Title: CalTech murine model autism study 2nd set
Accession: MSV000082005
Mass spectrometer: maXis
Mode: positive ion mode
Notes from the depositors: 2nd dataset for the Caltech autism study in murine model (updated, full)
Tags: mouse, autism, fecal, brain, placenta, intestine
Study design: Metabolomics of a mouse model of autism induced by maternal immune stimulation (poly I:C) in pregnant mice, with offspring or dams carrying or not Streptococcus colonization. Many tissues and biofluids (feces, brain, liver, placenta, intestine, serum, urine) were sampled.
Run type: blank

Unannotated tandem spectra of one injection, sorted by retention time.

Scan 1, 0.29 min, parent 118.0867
(117.055,156)
(117.997,101)
(118.059,92)
(118.087,999)

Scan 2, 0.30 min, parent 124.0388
(84.960,104)
(96.045,43)
(100.024,50)
(111.998,57)
(113.967,26)
(124.039,999)

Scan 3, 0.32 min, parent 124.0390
(122.865,46)
(123.040,81)
(123.054,135)
(124.039,999)

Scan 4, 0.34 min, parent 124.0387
(80.054,73)
(84.962,50)
(105.938,52)
(124.039,999)

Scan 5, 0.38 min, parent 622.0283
(245.939,96)
(310.966,33)
(331.951,72)
(402.052,44)
(410.015,48)
(475.998,60)
(477.986,89)
(493.973,50)
(510.903,50)
(540.016,72)
(547.004,42)
(558.022,49)
(604.666,38)
(622.033,999)

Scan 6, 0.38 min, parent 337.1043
(131.001,104)
(131.951,99)
(141.122,131)
(149.013,163)
(149.050,99)
(161.995,140)
(175.025,104)
(188.923,90)
(212.996,104)
(236.928,104)
(249.018,108)
(263.056,149)
(306.102,113)
(337.101,999)

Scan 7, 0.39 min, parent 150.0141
(89.057,87)
(102.969,57)
(105.031,57)
(107.074,67)
(110.001,117)
(131.073,84)
(131.933,63)
(132.002,53)
(140.954,84)
(146.031,104)
(150.014,999)

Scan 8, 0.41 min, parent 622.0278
(149.010,58)
(185.946,64)
(190.974,69)
(208.965,62)
(243.942,71)
(247.932,127)
(248.925,58)
(267.954,64)
(393.964,118)
(435.247,58)
(477.995,80)
(480.289,69)
(558.001,118)
(622.022,999)

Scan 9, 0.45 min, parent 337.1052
(184.140,121)
(202.993,111)
(222.965,81)
(231.023,166)
(232.985,96)
(235.027,116)
(239.044,197)
(246.927,106)
(260.012,121)
(262.023,116)
(279.107,131)
(284.010,101)
(298.178,81)
(337.107,999)

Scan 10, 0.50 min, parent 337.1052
(152.068,70)
(188.025,64)
(259.890,46)
(276.206,67)
(277.177,61)
(279.999,79)
(287.868,73)
(293.054,94)
(309.915,73)
(319.285,55)
(335.160,97)
(335.210,85)
(335.255,85)
(337.102,999)

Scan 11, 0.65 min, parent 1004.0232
(83.022,139)
(331.219,54)
(432.976,64)
(433.935,64)
(596.325,54)
(597.904,71)
(737.457,57)
(744.965,90)
(801.308,59)
(854.055,71)
(863.279,59)
(943.825,64)
(943.994,999)
(944.979,243)

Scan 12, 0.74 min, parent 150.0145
(84.948,107)
(105.071,112)
(120.981,140)
(150.015,999)

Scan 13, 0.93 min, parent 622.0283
(204.971,57)
(242.946,48)
(245.943,54)
(246.918,86)
(339.212,51)
(351.958,52)
(381.968,51)
(415.968,86)
(441.067,48)
(460.815,51)
(475.998,100)
(484.947,46)
(558.022,49)
(622.027,999)

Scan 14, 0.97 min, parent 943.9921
(257.008,82)
(430.134,82)
(449.367,84)
(519.910,79)
(535.770,73)
(572.743,58)
(671.941,58)
(677.972,87)
(696.020,70)
(740.296,64)
(852.923,64)
(902.014,67)
(904.486,90)
(944.000,999)

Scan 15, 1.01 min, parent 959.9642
(115.030,109)
(214.069,105)
(299.925,117)
(372.847,117)
(408.836,93)
(451.092,133)
(489.440,141)
(644.014,101)
(725.829,117)
(759.772,93)
(813.425,97)
(816.487,97)
(923.027,105)
(959.966,999)

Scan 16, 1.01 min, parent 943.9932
(115.035,151)
(322.989,115)
(364.920,115)
(392.846,115)
(488.842,181)
(514.797,115)
(532.854,135)
(626.755,141)
(669.920,130)
(702.070,146)
(717.804,125)
(724.692,120)
(790.995,130)
(944.000,999)

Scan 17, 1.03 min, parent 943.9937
(286.986,76)
(460.497,76)
(464.539,152)
(651.467,87)
(670.750,72)
(682.375,95)
(707.214,84)
(720.310,76)
(727.945,76)
(779.015,87)
(790.849,91)
(793.871,72)
(922.000,91)
(943.998,999)

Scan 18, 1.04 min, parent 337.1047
(82.946,105)
(84.890,118)
(176.893,108)
(185.961,88)
(192.004,82)
(251.990,79)
(278.254,52)
(295.084,62)
(301.986,95)
(306.035,102)
(315.881,43)
(318.850,72)
(335.145,72)
(337.105,999)

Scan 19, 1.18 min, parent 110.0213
(81.201,120)
(87.004,619)
(96.010,409)
(98.513,999)
(99.017,139)
(99.516,113)
(107.511,120)

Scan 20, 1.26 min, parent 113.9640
(90.951,529)
(108.945,441)
(108.960,881)
(113.963,999)

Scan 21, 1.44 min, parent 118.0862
(116.975,86)
(117.979,89)
(118.086,999)
(118.123,263)

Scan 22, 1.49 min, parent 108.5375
(87.004,999)
(96.009,483)
(98.033,236)
(98.107,290)
(105.014,290)

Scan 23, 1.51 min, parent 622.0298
(149.946,45)
(243.947,39)
(267.053,39)
(267.941,83)
(269.939,47)
(287.943,89)
(331.951,69)
(393.963,57)
(410.689,44)
(413.980,56)
(540.004,119)
(549.045,51)
(558.021,45)
(622.026,999)

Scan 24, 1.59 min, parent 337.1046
(137.134,143)
(169.867,82)
(174.968,121)
(183.965,78)
(185.057,64)
(188.927,75)
(233.830,89)
(253.070,86)
(261.021,78)
(301.152,86)
(310.054,93)
(329.177,121)
(335.222,89)
(337.105,999)

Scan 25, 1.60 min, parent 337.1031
(175.030,131)
(191.030,121)
(198.025,126)
(215.024,140)
(252.017,121)
(263.013,121)
(270.863,98)
(287.051,103)
(289.044,145)
(291.949,107)
(306.966,103)
(335.171,121)
(335.207,131)
(337.104,999)

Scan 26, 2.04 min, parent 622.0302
(198.881,49)
(246.916,50)
(268.987,58)
(289.937,105)
(347.972,57)
(354.967,46)
(365.447,55)
(384.104,47)
(417.389,98)
(458.958,63)
(476.006,47)
(487.927,47)
(540.003,109)
(622.024,999)

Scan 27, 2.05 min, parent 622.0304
(149.011,40)
(233.003,35)
(246.915,40)
(247.937,57)
(248.989,46)
(364.766,42)
(387.303,44)
(393.971,55)
(444.984,55)
(455.984,51)
(539.109,36)
(540.008,120)
(584.899,42)
(622.031,999)

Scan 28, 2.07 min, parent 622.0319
(140.000,51)
(245.937,70)
(331.953,51)
(332.944,55)
(391.019,63)
(417.857,52)
(422.486,70)
(496.844,63)
(507.506,52)
(540.011,109)
(566.100,54)
(576.583,52)
(603.339,52)
(622.030,999)

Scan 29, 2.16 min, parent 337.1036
(111.012,65)
(197.024,59)
(228.010,68)
(229.036,97)
(232.960,124)
(269.935,71)
(272.943,44)
(274.876,62)
(275.107,62)
(279.093,197)
(293.068,94)
(319.228,65)
(334.327,77)
(337.101,999)

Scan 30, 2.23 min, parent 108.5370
(81.034,999)
(86.006,935)
(96.008,774)
